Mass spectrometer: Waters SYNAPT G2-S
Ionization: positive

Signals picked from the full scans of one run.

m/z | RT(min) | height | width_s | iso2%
764.554 | 12.55 | 7.3e2 | 7 | -
103.956 | 12.55 | 7.3e2 | 80 | -
570.367 | 12.55 | 6.6e2 | 9 | -
538.394 | 12.55 | 5.5e2 | 7 | -
681.455 | 12.56 | 5.1e3 | 12 | -
585.337 | 12.56 | 2.7e3 | 10 | -
793.564 | 12.56 | 1.7e3 | 7 | -
676.499 | 12.56 | 1.3e3 | 11 | -
265.253 | 12.56 | 1.3e3 | 5 | -
697.428 | 12.56 | 1.2e3 | 9 | -
165.078 | 12.56 | 9.0e2 | 26 | -
948.197 | 12.56 | 8.1e2 | 29 | -
130.159 | 12.56 | 8.0e2 | 57 | -
247.242 | 12.56 | 6.3e2 | 4 | -
515.392 | 12.58 | 3.4e3 | 15 | -
653.402 | 12.58 | 2.1e3 | 12 | -
748.614 | 12.58 | 7.9e2 | 7 | -
206.140 | 12.58 | 6.4e2 | 17 | -
659.473 | 12.58 | 6.3e2 | 13 | -
955.569 | 12.58 | 5.5e2 | 25 | -
632.471 | 12.60 | 2.2e3 | 12 | -
629.361 | 12.60 | 1.7e3 | 8 | -
615.446 | 12.60 | 9.8e2 | 14 | -
179.129 | 12.60 | 9.5e2 | 57 | -
673.389 | 12.60 | 8.3e2 | 8 | -
702.412 | 12.60 | 7.9e2 | 63 | -
217.111 | 12.60 | 7.2e2 | 20 | -
353.234 | 12.62 | 7.3e3 | 5 | -
354.236 | 12.62 | 3.1e3 | 5 | -
588.446 | 12.62 | 2.9e3 | 11 | -
369.209 | 12.62 | 2.8e3 | 4 | -
607.382 | 12.62 | 2.8e3 | 14 | -
528.424 | 12.62 | 1.9e3 | 12 | -
431.276 | 12.62 | 1.6e3 | 13 | -
355.232 | 12.62 | 1.5e3 | 4 | -
616.473 | 12.62 | 1.3e3 | 10 | -
247.169 | 12.62 | 1.2e3 | 4 | -
443.214 | 12.62 | 1.2e3 | 4 | -
498.354 | 12.62 | 6.4e2 | 12 | -
398.338 | 12.62 | 6.3e2 | 4 | -
497.855 | 12.62 | 6.0e2 | 35 | -
377.320 | 12.63 | 3.6e3 | 5 | -
387.181 | 12.63 | 2.5e3 | 6 | -
571.419 | 12.63 | 1.5e3 | 11 | -
429.248 | 12.63 | 1.5e3 | 4 | -
640.498 | 12.63 | 8.9e2 | 54 | -
651.409 | 12.63 | 7.1e2 | 9 | -
792.669 | 12.63 | 5.6e2 | 7 | -
777.550 | 12.63 | 5.0e2 | 8 | -
519.328 | 12.65 | 3.6e3 | 10 | 75
811.644 | 12.65 | 2.5e3 | 5 | -
475.303 | 12.65 | 2.0e3 | 9 | -
149.023 | 12.65 | 1.3e3 | 12 | -
833.628 | 12.65 | 1.3e3 | 9 | -
822.629 | 12.65 | 1.1e3 | 10 | -
171.149 | 12.65 | 1.1e3 | 150 | -
558.397 | 12.65 | 9.5e2 | 11 | -
816.582 | 12.65 | 8.7e2 | 51 | -
770.589 | 12.65 | 8.5e2 | 20 | -
497.282 | 12.65 | 8.4e2 | 12 | -
217.195 | 12.65 | 8.2e2 | 6 | -
368.424 | 12.65 | 6.7e2 | 30 | -
733.618 | 12.65 | 6.3e2 | 21 | -
627.432 | 12.67 | 6.1e3 | 4 | -
335.166 | 12.67 | 6.0e3 | 5 | -
175.148 | 12.67 | 5.8e3 | 4 | -
281.247 | 12.67 | 5.0e3 | 4 | -
189.164 | 12.67 | 4.8e3 | 5 | -
161.133 | 12.67 | 4.8e3 | 4 | -
756.550 | 12.67 | 4.2e3 | 24 | -
344.243 | 12.67 | 4.0e3 | 5 | -
393.199 | 12.67 | 4.0e3 | 6 | -
147.117 | 12.67 | 3.8e3 | 5 | -
149.133 | 12.67 | 3.7e3 | 4 | -
221.226 | 12.67 | 3.5e3 | 5 | -
685.434 | 12.67 | 3.4e3 | 28 | -
163.148 | 12.67 | 3.2e3 | 6 | -
207.174 | 12.67 | 3.2e3 | 4 | -
695.421 | 12.67 | 3.1e3 | 4 | -
341.185 | 12.67 | 3.1e3 | 4 | -
133.101 | 12.67 | 3.0e3 | 5 | -
483.367 | 12.67 | 2.8e3 | 11 | -
123.117 | 12.67 | 2.1e3 | 3 | -
135.117 | 12.67 | 2.1e3 | 6 | -
119.086 | 12.67 | 1.9e3 | 5 | -
527.393 | 12.67 | 1.9e3 | 10 | -
500.394 | 12.67 | 1.8e3 | 9 | -
393.296 | 12.67 | 1.7e3 | 9 | -
121.102 | 12.67 | 1.7e3 | 5 | -
664.456 | 12.67 | 1.7e3 | 7 | -
544.420 | 12.67 | 1.7e3 | 12 | -
621.415 | 12.67 | 1.7e3 | 4 | -
203.179 | 12.67 | 1.6e3 | 6 | -
451.155 | 12.67 | 1.6e3 | 7 | -
405.259 | 12.67 | 1.5e3 | 4 | -
772.525 | 12.67 | 1.4e3 | 18 | -
118.065 | 12.67 | 1.3e3 | 5 | -
105.070 | 12.67 | 1.2e3 | 6 | -
748.599 | 12.67 | 1.1e3 | 30 | -
661.491 | 12.67 | 1.1e3 | 21 | -
165.164 | 12.67 | 1.1e3 | 4 | -
822.536 | 12.67 | 1.0e3 | 4 | -
844.613 | 12.67 | 9.6e2 | 19 | -
795.596 | 12.67 | 9.4e2 | 30 | -
820.611 | 12.67 | 9.0e2 | 19 | -
177.164 | 12.67 | 8.4e2 | 14 | -
529.422 | 12.67 | 7.4e2 | 7 | -
301.140 | 12.67 | 5.8e2 | 46 | -
432.222 | 12.67 | 5.3e2 | 31 | -
417.297 | 12.68 | 6.4e3 | 11 | -
461.185 | 12.68 | 3.8e3 | 6 | -
768.566 | 12.68 | 2.3e3 | 20 | -
279.231 | 12.68 | 1.6e3 | 5 | -
787.665 | 12.68 | 1.5e3 | 20 | -
439.341 | 12.68 | 1.4e3 | 8 | -
774.610 | 12.68 | 1.1e3 | 16 | -
439.191 | 12.68 | 1.0e3 | 6 | -
807.632 | 12.68 | 9.8e2 | 30 | -
754.582 | 12.68 | 7.0e2 | 54 | -
249.155 | 12.68 | 6.2e2 | 8 | -
814.681 | 12.68 | 5.4e2 | 14 | -
746.569 | 12.70 | 4.2e3 | 27 | -
339.252 | 12.70 | 3.3e3 | 5 | -
361.234 | 12.70 | 2.0e3 | 5 | -
477.297 | 12.70 | 1.5e3 | 13 | -
471.365 | 12.70 | 1.4e3 | 15 | -
484.396 | 12.70 | 1.2e3 | 7 | -
125.108 | 12.70 | 7.5e2 | 51 | -
433.270 | 12.70 | 7.1e2 | 9 | -
373.272 | 12.70 | 5.8e2 | 9 | -
646.611 | 12.70 | 5.2e2 | 20 | -
339.287 | 12.72 | 1.4e3 | 7 | -
357.300 | 12.72 | 1.4e3 | 45 | -
758.553 | 12.72 | 6.6e2 | 22 | -
313.273 | 12.74 | 4.1e3 | 5 | -
325.270 | 12.74 | 3.9e3 | 5 | -
369.297 | 12.74 | 2.4e3 | 5 | -
413.323 | 12.74 | 2.3e3 | 11 | -
353.266 | 12.74 | 1.4e3 | 4 | -
217.105 | 12.74 | 8.9e2 | 22 | -
820.620 | 12.74 | 8.8e2 | 32 | -
370.308 | 12.75 | 9.4e2 | 8 | -
170.096 | 12.75 | 5.7e2 | 25 | -
550.628 | 12.77 | 6.4e3 | 10 | 9
516.394 | 12.77 | 5.7e2 | 5 | -
742.560 | 12.77 | 5.0e2 | 4 | -
721.511 | 12.79 | 9.8e2 | 4 | -
451.315 | 12.79 | 9.6e2 | 5 | -
392.289 | 12.79 | 7.9e2 | 49 | -
123.092 | 12.79 | 6.5e2 | 10 | -
955.567 | 12.79 | 5.6e2 | 14 | -
140.069 | 12.80 | 9.9e2 | 16 | -
411.326 | 12.80 | 8.2e2 | 7 | -
555.389 | 12.80 | 7.1e2 | 19 | -
249.158 | 12.80 | 5.1e2 | 10 | -
571.362 | 12.80 | 5.1e2 | 23 | -
677.481 | 12.82 | 1.3e3 | 5 | -
787.598 | 12.82 | 9.8e2 | 16 | -
151.035 | 12.82 | 6.4e2 | 37 | -
813.681 | 12.85 | 1.2e3 | 21 | -
174.128 | 12.85 | 1.0e3 | 142 | -
282.221 | 12.85 | 8.7e2 | 6 | -
125.987 | 12.85 | 6.8e2 | 7 | -
184.886 | 12.85 | 5.4e2 | 11 | -
554.391 | 12.87 | 2.2e3 | 31 | -
633.455 | 12.87 | 1.2e3 | 5 | -
732.601 | 12.87 | 7.7e2 | 26 | -
617.513 | 12.87 | 5.9e2 | 4 | -
321.314 | 12.87 | 5.8e2 | 10 | -
758.560 | 12.87 | 5.7e2 | 17 | -
718.576 | 12.87 | 5.2e2 | 8 | -
763.587 | 12.87 | 5.1e2 | 12 | -
331.263 | 12.88 | 4.2e3 | 5 | -
813.618 | 12.88 | 2.0e3 | 18 | -
822.636 | 12.88 | 1.1e3 | 9 | -
247.241 | 12.88 | 9.6e2 | 8 | -
288.922 | 12.88 | 7.8e2 | 11 | -
173.133 | 12.88 | 7.0e2 | 7 | -
338.342 | 12.90 | 6.0e3 | 10 | -
569.363 | 12.90 | 3.0e3 | 27 | -
265.252 | 12.90 | 1.5e3 | 8 | -
345.237 | 12.90 | 1.5e3 | 4 | -
424.281 | 12.90 | 1.4e3 | 5 | -
250.177 | 12.90 | 1.3e3 | 6 | -
642.423 | 12.90 | 1.1e3 | 7 | -
437.291 | 12.90 | 6.5e2 | 7 | -
113.107 | 12.90 | 5.3e2 | 44 | -
545.402 | 12.92 | 3.3e3 | 5 | -
229.141 | 12.92 | 2.8e3 | 167 | -
531.407 | 12.92 | 2.3e3 | 26 | -
430.294 | 12.92 | 2.1e3 | 5 | -
701.409 | 12.92 | 1.7e3 | 78 | -
589.426 | 12.92 | 1.3e3 | 7 | -
177.120 | 12.92 | 1.1e3 | 75 | -
582.401 | 12.92 | 1.1e3 | 26 | -
217.110 | 12.92 | 7.8e2 | 21 | -
573.435 | 12.92 | 7.7e2 | 26 | -
733.612 | 12.92 | 5.5e2 | 17 | -
640.586 | 12.94 | 3.1e3 | 5 | -
251.237 | 12.94 | 2.6e3 | 5 | -
833.583 | 12.94 | 1.3e3 | 14 | -
120.055 | 12.94 | 6.6e2 | 18 | -
487.201 | 12.94 | 5.5e2 | 4 | -
427.338 | 12.94 | 4.9e2 | 10 | -
501.375 | 12.95 | 5.5e3 | 5 | -
329.233 | 12.95 | 4.6e3 | 6 | -
289.253 | 12.95 | 4.1e3 | 4 | -
351.225 | 12.95 | 4.1e3 | 7 | -
345.210 | 12.95 | 1.8e3 | 7 | -
271.242 | 12.95 | 1.6e3 | 5 | -
233.226 | 12.95 | 1.5e3 | 5 | -
419.212 | 12.95 | 1.0e3 | 4 | -
718.566 | 12.95 | 7.0e2 | 20 | -
223.169 | 12.95 | 6.9e2 | 4 | -
189.164 | 12.95 | 5.5e2 | 18 | -
792.587 | 12.95 | 5.3e2 | 11 | -
351.227 | 12.97 | 3.6e3 | 10 | -
620.410 | 12.97 | 1.5e3 | 7 | -
809.650 | 12.97 | 1.3e3 | 8 | -
181.145 | 12.97 | 8.7e2 | 43 | -
582.903 | 12.97 | 8.3e2 | 25 | -
219.174 | 12.97 | 6.2e2 | 12 | -
924.568 | 12.97 | 6.1e2 | 37 | -
955.735 | 12.97 | 5.9e2 | 23 | -
141.051 | 12.97 | 5.3e2 | 21 | -
457.349 | 12.99 | 7.9e3 | 5 | -
413.323 | 12.99 | 6.5e3 | 5 | -
553.388 | 12.99 | 6.1e3 | 33 | -
792.667 | 12.99 | 5.7e2 | 17 | -
149.133 | 12.99 | 5.3e2 | 8 | -
227.945 | 12.99 | 5.2e2 | 32 | -
797.508 | 12.99 | 5.2e2 | 15 | -
774.619 | 13.00 | 1.1e3 | 8 | -
797.597 | 13.00 | 1.0e3 | 15 | -
519.365 | 13.00 | 1.0e3 | 17 | -
772.535 | 13.00 | 6.1e2 | 6 | -
822.628 | 13.02 | 1.2e3 | 5 | -
933.220 | 13.02 | 4.9e2 | 4 | -
598.395 | 13.04 | 1.7e3 | 7 | -
190.109 | 13.04 | 1.2e3 | 94 | -
745.591 | 13.04 | 9.6e2 | 61 | -
118.967 | 13.04 | 9.4e2 | 144 | -
134.071 | 13.04 | 9.4e2 | 27 | -
773.606 | 13.04 | 8.3e2 | 10 | -
822.543 | 13.04 | 7.6e2 | 20 | -
128.118 | 13.04 | 6.1e2 | 44 | -
749.614 | 13.04 | 5.5e2 | 29 | -
563.390 | 13.06 | 9.6e2 | 13 | -
666.602 | 13.06 | 9.5e2 | 12 | -
851.585 | 13.06 | 8.3e2 | 34 | -
818.569 | 13.06 | 6.9e2 | 14 | -
821.621 | 13.06 | 6.8e2 | 17 | -
167.986 | 13.06 | 6.2e2 | 62 | -
122.071 | 13.07 | 1.8e3 | 120 | -
748.582 | 13.07 | 7.5e2 | 20 | -
696.649 | 13.07 | 6.5e2 | 13 | -
595.917 | 13.07 | 6.2e2 | 4 | -
899.744 | 13.07 | 5.3e2 | 33 | -
754.576 | 13.07 | 5.3e2 | 6 | -
813.638 | 13.09 | 2.6e3 | 13 | -
475.332 | 13.09 | 1.1e3 | 15 | -
949.195 | 13.09 | 9.7e2 | 15 | -
139.098 | 13.09 | 7.3e2 | 45 | -
529.406 | 13.09 | 5.8e2 | 22 | -
809.645 | 13.11 | 9.7e2 | 10 | -
821.613 | 13.11 | 6.8e2 | 14 | -
849.562 | 13.11 | 6.6e2 | 27 | -
573.905 | 13.11 | 6.5e2 | 7 | -
773.614 | 13.11 | 6.1e2 | 10 | -
166.099 | 13.11 | 5.8e2 | 4 | -
156.132 | 13.11 | 5.5e2 | 22 | -
576.382 | 13.12 | 1.4e3 | 9 | -
393.313 | 13.12 | 1.2e3 | 4 | -
188.086 | 13.14 | 7.5e2 | 17 | -
272.945 | 13.14 | 7.1e2 | 35 | -
818.584 | 13.14 | 6.5e2 | 14 | -
873.559 | 13.16 | 1.4e3 | 43 | -
747.589 | 13.16 | 1.2e3 | 7 | -
463.282 | 13.16 | 8.3e2 | 5 | -
555.380 | 13.16 | 6.0e2 | 15 | -
164.118 | 13.16 | 6.0e2 | 61 | -
191.129 | 13.16 | 5.9e2 | 13 | -
125.986 | 13.16 | 5.4e2 | 19 | -
385.329 | 13.16 | 5.1e2 | 9 | -
199.180 | 13.16 | 5.0e2 | 19 | -
176.093 | 13.20 | 1.0e3 | 76 | -
226.951 | 13.20 | 7.0e2 | 35 | -
166.134 | 13.20 | 6.3e2 | 34 | -
494.360 | 13.20 | 5.4e2 | 6 | -
307.263 | 13.22 | 5.1e3 | 5 | -
554.372 | 13.22 | 2.5e3 | 6 | -
796.594 | 13.22 | 1.8e3 | 30 | -
329.232 | 13.22 | 1.2e3 | 10 | -
169.145 | 13.22 | 1.1e3 | 91 | -
220.156 | 13.22 | 5.7e2 | 18 | -
692.618 | 13.22 | 5.0e2 | 12 | -
945.198 | 13.24 | 2.6e3 | 38 | 74
177.119 | 13.24 | 1.2e3 | 25 | -
475.325 | 13.24 | 1.2e3 | 14 | -
555.373 | 13.24 | 6.9e2 | 7 | -
146.986 | 13.24 | 5.5e2 | 17 | -
909.646 | 13.24 | 5.1e2 | 6 | -
124.087 | 13.26 | 2.0e3 | 90 | -
466.318 | 13.26 | 1.2e3 | 9 | -
288.921 | 13.26 | 7.7e2 | 21 | -
158.096 | 13.26 | 5.4e2 | 30 | -
377.242 | 13.27 | 9.8e2 | 5 | -
123.092 | 13.27 | 5.2e2 | 22 | -
315.268 | 13.29 | 7.1e2 | 4 | -
235.167 | 13.29 | 6.3e2 | 28 | -
111.092 | 13.31 | 3.1e3 | 129 | -
280.097 | 13.31 | 2.9e3 | 185 | -
154.134 | 13.31 | 7.1e2 | 37 | -
109.076 | 13.31 | 6.9e2 | 46 | -
164.115 | 13.31 | 5.0e2 | 12 | -
553.375 | 13.32 | 1.7e3 | 10 | -
532.356 | 13.32 | 1.4e3 | 8 | -
144.982 | 13.32 | 1.3e3 | 127 | -
771.607 | 13.32 | 8.4e2 | 6 | -
215.117 | 13.32 | 6.2e2 | 11 | -
184.887 | 13.32 | 5.4e2 | 22 | -
449.147 | 13.32 | 5.0e2 | 9 | -
807.634 | 13.34 | 1.7e3 | 10 | -
150.103 | 13.34 | 1.6e3 | 113 | -
340.357 | 13.34 | 9.3e2 | 12 | -
125.107 | 13.34 | 7.2e2 | 24 | -
748.606 | 13.36 | 2.9e3 | 5 | -
768.572 | 13.36 | 2.1e3 | 19 | -
720.589 | 13.36 | 2.0e3 | 9 | -
809.648 | 13.36 | 1.9e3 | 16 | -
788.670 | 13.36 | 1.9e3 | 7 | -
165.114 | 13.36 | 1.7e3 | 67 | -
792.666 | 13.36 | 1.4e3 | 8 | -
384.324 | 13.36 | 1.3e3 | 39 | -
257.226 | 13.36 | 1.3e3 | 7 | -
860.604 | 13.36 | 1.2e3 | 8 | -
599.501 | 13.36 | 1.2e3 | 9 | -
742.571 | 13.36 | 1.1e3 | 9 | -
355.069 | 13.36 | 9.8e2 | 27 | -
851.579 | 13.36 | 9.8e2 | 12 | -
262.253 | 13.36 | 8.4e2 | 6 | -
215.126 | 13.36 | 7.9e2 | 14 | -
804.590 | 13.36 | 7.7e2 | 8 | -
335.125 | 13.36 | 7.7e2 | 10 | -
189.164 | 13.36 | 7.6e2 | 13 | -
510.847 | 13.36 | 5.6e2 | 7 | -
338.254 | 13.38 | 7.7e3 | 6 | -
786.618 | 13.38 | 7.6e3 | 10 | -
798.539 | 13.38 | 7.3e3 | 31 | 24
354.194 | 13.38 | 7.2e3 | 6 | -
856.581 | 13.38 | 6.7e3 | 52 | -
746.584 | 13.38 | 6.1e3 | 9 | -
437.186 | 13.38 | 5.1e3 | 6 | -
336.221 | 13.38 | 4.8e3 | 6 | -
778.572 | 13.38 | 4.8e3 | 6 | 25
796.583 | 13.38 | 4.7e3 | 10 | -
774.611 | 13.38 | 4.5e3 | 7 | 16
239.237 | 13.38 | 4.5e3 | 5 | -
822.617 | 13.38 | 4.3e3 | 9 | 33
379.280 | 13.38 | 4.2e3 | 6 | -
717.588 | 13.38 | 4.2e3 | 6 | -
579.433 | 13.38 | 3.9e3 | 5 | -
352.193 | 13.38 | 3.8e3 | 6 | -
744.588 | 13.38 | 3.7e3 | 7 | -
301.075 | 13.38 | 3.7e3 | 37 | -
994.716 | 13.38 | 3.3e3 | 7 | 22
748.617 | 13.38 | 3.3e3 | 9 | -
759.635 | 13.38 | 3.3e3 | 8 | -
663.454 | 13.38 | 3.3e3 | 8 | 17
954.723 | 13.38 | 3.2e3 | 4 | -
339.255 | 13.38 | 3.2e3 | 7 | -
630.617 | 13.38 | 3.2e3 | 6 | -
455.313 | 13.38 | 3.2e3 | 9 | -
731.604 | 13.38 | 3.1e3 | 6 | -
647.420 | 13.38 | 3.1e3 | 4 | -
794.596 | 13.38 | 3.0e3 | 8 | -
820.621 | 13.38 | 2.9e3 | 8 | -
772.585 | 13.38 | 2.8e3 | 15 | -
356.189 | 13.38 | 2.8e3 | 6 | -
625.426 | 13.38 | 2.7e3 | 6 | -
413.266 | 13.38 | 2.6e3 | 9 | -
872.555 | 13.38 | 2.4e3 | 56 | -
357.147 | 13.38 | 2.2e3 | 45 | -
363.181 | 13.38 | 2.1e3 | 6 | -
380.281 | 13.38 | 2.1e3 | 6 | -
110.071 | 13.38 | 2.1e3 | 113 | -
773.599 | 13.38 | 2.1e3 | 5 | -
383.366 | 13.38 | 1.9e3 | 7 | -
770.602 | 13.38 | 1.9e3 | 11 | -
668.654 | 13.38 | 1.8e3 | 4 | -
161.132 | 13.38 | 1.8e3 | 5 | -
515.411 | 13.38 | 1.7e3 | 8 | -
338.341 | 13.38 | 1.7e3 | 7 | -
221.226 | 13.38 | 1.7e3 | 4 | -
340.252 | 13.38 | 1.6e3 | 6 | -
757.553 | 13.38 | 1.5e3 | 11 | -
646.613 | 13.38 | 1.5e3 | 9 | -
520.507 | 13.38 | 1.5e3 | 6 | -
337.273 | 13.38 | 1.5e3 | 5 | -
243.210 | 13.38 | 1.5e3 | 5 | -
